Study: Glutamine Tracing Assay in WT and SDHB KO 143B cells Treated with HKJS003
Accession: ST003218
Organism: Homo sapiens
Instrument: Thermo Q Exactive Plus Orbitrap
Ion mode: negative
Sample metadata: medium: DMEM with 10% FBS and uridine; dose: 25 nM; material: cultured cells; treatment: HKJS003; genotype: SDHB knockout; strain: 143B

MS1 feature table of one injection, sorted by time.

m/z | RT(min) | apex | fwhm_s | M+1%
284.031 | 7.43 | 8.5e4 | 10 | -
122.024 | 7.43 | 8.3e4 | 16 | -
158.054 | 7.43 | 6.8e4 | 7 | -
218.068 | 7.43 | 6.7e4 | 6 | -
227.069 | 7.43 | 6.6e4 | 9 | -
222.078 | 7.43 | 5.7e4 | 4 | -
192.051 | 7.46 | 3.0e5 | 10 | -
168.831 | 7.46 | 2.4e5 | 22 | -
138.874 | 7.46 | 2.2e5 | 12 | -
136.877 | 7.46 | 2.0e5 | 13 | -
252.055 | 7.46 | 2.0e5 | 10 | -
150.886 | 7.46 | 1.9e5 | 17 | -
201.088 | 7.46 | 1.6e5 | 10 | -
211.931 | 7.46 | 1.4e5 | 12 | -
154.946 | 7.46 | 1.3e5 | 20 | -
144.865 | 7.46 | 1.3e5 | 17 | -
140.872 | 7.46 | 1.1e5 | 6 | -
146.862 | 7.46 | 9.5e4 | 22 | -
239.004 | 7.46 | 7.2e4 | 29 | -
271.040 | 7.46 | 6.9e4 | 7 | -
152.072 | 7.46 | 6.4e4 | 6 | -
328.116 | 7.46 | 5.8e4 | 13 | -
251.128 | 7.46 | 5.5e4 | 12 | -
253.093 | 7.46 | 5.3e4 | 12 | -
338.966 | 7.46 | 1.5e5 | 7 | 14
556.966 | 7.46 | 5.6e4 | 8 | -
114.030 | 7.48 | 3.5e5 | 13 | -
145.061 | 7.48 | 2.7e5 | 12 | -
193.013 | 7.48 | 2.5e5 | 12 | -
268.801 | 7.48 | 2.1e5 | 12 | -
152.883 | 7.48 | 2.0e5 | 27 | -
157.907 | 7.48 | 1.6e5 | 17 | -
132.945 | 7.48 | 1.5e5 | 16 | -
244.167 | 7.48 | 1.4e5 | 12 | -
349.017 | 7.48 | 1.4e5 | 7 | -
232.094 | 7.48 | 1.1e5 | 10 | -
302.990 | 7.48 | 1.0e5 | 7 | 14
198.809 | 7.48 | 9.5e4 | 23 | -
135.894 | 7.48 | 9.4e4 | 16 | -
116.003 | 7.48 | 9.1e4 | 13 | -
383.143 | 7.48 | 8.3e4 | 15 | -
426.994 | 7.48 | 8.3e4 | 9 | -
208.845 | 7.48 | 6.6e4 | 10 | -
286.772 | 7.48 | 5.8e4 | 7 | -
290.906 | 7.48 | 5.4e4 | 13 | -
406.903 | 7.49 | 1.5e5 | 16 | -
286.049 | 7.49 | 1.2e5 | 8 | -
78.958 | 7.51 | 3.8e5 | 16 | -
169.097 | 7.51 | 3.1e5 | 19 | -
311.912 | 7.51 | 2.4e5 | 19 | -
97.003 | 7.51 | 2.0e5 | 13 | -
329.923 | 7.51 | 1.9e5 | 19 | -
206.072 | 7.51 | 1.4e5 | 14 | -
174.946 | 7.51 | 1.3e5 | 17 | -
266.804 | 7.51 | 1.0e5 | 13 | -
195.010 | 7.51 | 7.8e4 | 9 | -
236.928 | 7.51 | 7.4e4 | 19 | -
307.073 | 7.51 | 7.2e4 | 19 | -
202.803 | 7.51 | 6.5e4 | 14 | -
302.928 | 7.51 | 6.3e4 | 16 | -
370.012 | 7.51 | 6.2e4 | 10 | -
363.023 | 7.51 | 3.4e5 | 14 | 18
287.050 | 7.51 | 5.1e4 | 13 | -
326.760 | 7.51 | 4.9e4 | 9 | -
276.932 | 7.53 | 3.6e5 | 19 | -
110.898 | 7.53 | 1.3e5 | 20 | -
371.009 | 7.53 | 9.1e4 | 13 | -
287.043 | 7.53 | 9.0e4 | 14 | -
277.932 | 7.53 | 7.7e4 | 17 | -
389.020 | 7.53 | 7.6e4 | 13 | -
369.128 | 7.53 | 5.6e4 | 13 | -
272.795 | 7.53 | 5.4e4 | 12 | -
249.024 | 7.53 | 5.3e4 | 16 | -
259.921 | 7.54 | 1.0e5 | 19 | -
362.027 | 7.54 | 8.8e4 | 14 | -
441.001 | 7.54 | 6.8e4 | 14 | 24
260.918 | 7.54 | 6.2e4 | 19 | -
336.899 | 7.55 | 3.0e5 | 19 | 22
248.054 | 7.55 | 2.6e5 | 17 | -
310.902 | 7.55 | 2.2e5 | 18 | -
257.925 | 7.55 | 1.8e5 | 19 | -
234.922 | 7.55 | 1.3e5 | 19 | -
267.035 | 7.55 | 1.1e5 | 11 | -
275.935 | 7.55 | 1.1e5 | 17 | -
147.030 | 7.55 | 9.7e4 | 10 | -
212.057 | 7.55 | 8.5e4 | 6 | -
335.903 | 7.55 | 8.3e4 | 20 | -
244.084 | 7.55 | 8.0e4 | 17 | -
213.078 | 7.55 | 7.8e4 | 9 | -
311.042 | 7.55 | 7.7e4 | 10 | -
162.030 | 7.55 | 7.1e4 | 9 | -
123.030 | 7.55 | 6.6e4 | 6 | -
115.029 | 7.55 | 6.5e4 | 6 | -
240.100 | 7.55 | 6.4e4 | 4 | -
249.090 | 7.55 | 6.2e4 | 4 | -
180.859 | 7.55 | 5.9e4 | 12 | -
247.061 | 7.55 | 5.7e4 | 16 | -
266.081 | 7.55 | 5.6e4 | 7 | -
153.030 | 7.55 | 5.4e4 | 9 | -
239.069 | 7.55 | 5.3e4 | 7 | -
242.068 | 7.55 | 5.3e4 | 6 | -
328.925 | 7.56 | 6.7e4 | 17 | -
445.158 | 7.56 | 6.2e4 | 13 | -
197.957 | 7.58 | 3.2e5 | 17 | -
239.105 | 7.58 | 1.7e5 | 19 | -
134.883 | 7.58 | 1.6e5 | 14 | -
108.901 | 7.58 | 1.6e5 | 23 | -
146.866 | 7.58 | 1.1e5 | 14 | -
142.040 | 7.58 | 1.0e5 | 7 | -
159.030 | 7.58 | 9.9e4 | 13 | -
169.051 | 7.58 | 8.9e4 | 7 | -
371.137 | 7.58 | 8.4e4 | 10 | -
288.121 | 7.58 | 7.3e4 | 14 | -
218.068 | 7.58 | 7.2e4 | 13 | -
315.905 | 7.58 | 6.9e4 | 19 | -
170.046 | 7.58 | 6.8e4 | 6 | -
332.093 | 7.58 | 6.2e4 | 9 | -
132.039 | 7.58 | 6.1e4 | 7 | -
330.061 | 7.58 | 5.7e4 | 10 | -
234.100 | 7.58 | 5.2e4 | 7 | -
356.916 | 7.58 | 5.1e4 | 14 | -
396.865 | 7.58 | 5.9e4 | 19 | -
251.945 | 7.60 | 9.9e4 | 15 | -
140.975 | 7.60 | 7.7e4 | 9 | -
269.014 | 7.60 | 5.4e4 | 12 | -
288.877 | 7.63 | 1.2e5 | 12 | -
348.888 | 7.63 | 1.1e5 | 16 | -
370.869 | 7.63 | 1.0e5 | 14 | 30
320.093 | 7.63 | 9.4e4 | 12 | -
142.972 | 7.63 | 7.5e4 | 10 | -
279.048 | 7.63 | 6.0e4 | 10 | -
286.880 | 7.63 | 1.6e5 | 13 | -
348.087 | 7.63 | 1.1e5 | 15 | -
187.097 | 7.65 | 1.7e5 | 26 | -
292.892 | 7.65 | 1.4e5 | 15 | -
72.942 | 7.65 | 8.8e4 | 14 | -
200.951 | 7.65 | 8.8e4 | 14 | -
325.109 | 7.65 | 5.8e4 | 12 | -
346.891 | 7.66 | 2.4e5 | 16 | -
358.126 | 7.66 | 7.8e4 | 22 | -
252.942 | 7.68 | 3.5e5 | 17 | -
161.056 | 7.68 | 2.4e5 | 17 | -
233.924 | 7.68 | 2.0e5 | 19 | -
234.931 | 7.68 | 1.8e5 | 17 | -
254.939 | 7.68 | 1.5e5 | 14 | -
199.953 | 7.68 | 1.5e5 | 16 | -
112.998 | 7.68 | 1.3e5 | 23 | -
291.092 | 7.68 | 1.3e5 | 7 | -
70.945 | 7.68 | 9.9e4 | 12 | -
253.942 | 7.68 | 9.0e4 | 15 | -
380.906 | 7.68 | 7.5e4 | 16 | -
242.961 | 7.68 | 6.6e4 | 9 | -
319.241 | 7.68 | 6.5e4 | 4 | -
280.132 | 7.68 | 6.5e4 | 14 | -
233.934 | 7.68 | 4.9e4 | 10 | -
364.889 | 7.68 | 2.1e5 | 17 | -
287.912 | 7.68 | 1.8e5 | 20 | -
328.062 | 7.68 | 1.3e5 | 7 | -
366.886 | 7.68 | 1.0e5 | 19 | -
284.126 | 7.68 | 5.3e4 | 14 | -
91.029 | 7.70 | 4.0e5 | 7 | -
176.056 | 7.70 | 2.9e5 | 6 | -
160.061 | 7.70 | 2.9e5 | 12 | -
306.077 | 7.70 | 2.8e5 | 19 | 7
158.081 | 7.70 | 2.7e5 | 26 | -
311.094 | 7.70 | 2.1e5 | 18 | -
121.032 | 7.70 | 1.7e5 | 23 | -
208.085 | 7.70 | 1.6e5 | 12 | -
241.029 | 7.70 | 1.4e5 | 5 | -
312.091 | 7.70 | 1.4e5 | 19 | -
209.094 | 7.70 | 1.2e5 | 12 | -
268.902 | 7.70 | 1.2e5 | 7 | -
105.018 | 7.70 | 1.1e5 | 27 | -
175.072 | 7.70 | 1.1e5 | 7 | -
198.052 | 7.70 | 9.9e4 | 7 | -
346.879 | 7.70 | 8.3e4 | 13 | -
203.069 | 7.70 | 8.3e4 | 14 | -
245.125 | 7.70 | 8.1e4 | 7 | -
97.972 | 7.70 | 7.8e4 | 14 | -
208.845 | 7.70 | 7.3e4 | 7 | -
194.058 | 7.70 | 6.8e4 | 6 | -
209.067 | 7.70 | 6.6e4 | 17 | -
344.110 | 7.70 | 6.5e4 | 7 | -
270.899 | 7.70 | 6.2e4 | 6 | -
220.083 | 7.70 | 5.6e4 | 6 | -
221.067 | 7.70 | 5.3e4 | 6 | -
236.078 | 7.70 | 5.1e4 | 9 | -
236.114 | 7.70 | 5.0e4 | 7 | -
318.010 | 7.70 | 2.5e5 | 7 | -
282.034 | 7.70 | 2.4e5 | 7 | -
270.798 | 7.70 | 1.3e5 | 8 | -
438.985 | 7.70 | 1.0e5 | 6 | 19
284.775 | 7.70 | 7.2e4 | 6 | -
343.051 | 7.70 | 5.6e4 | 10 | -
327.037 | 7.70 | 5.5e4 | 4 | -
326.065 | 7.72 | 3.7e5 | 9 | 16
117.018 | 7.72 | 3.0e5 | 22 | -
207.089 | 7.72 | 2.7e5 | 14 | -
88.003 | 7.72 | 1.9e5 | 30 | -
192.066 | 7.72 | 1.6e5 | 24 | -
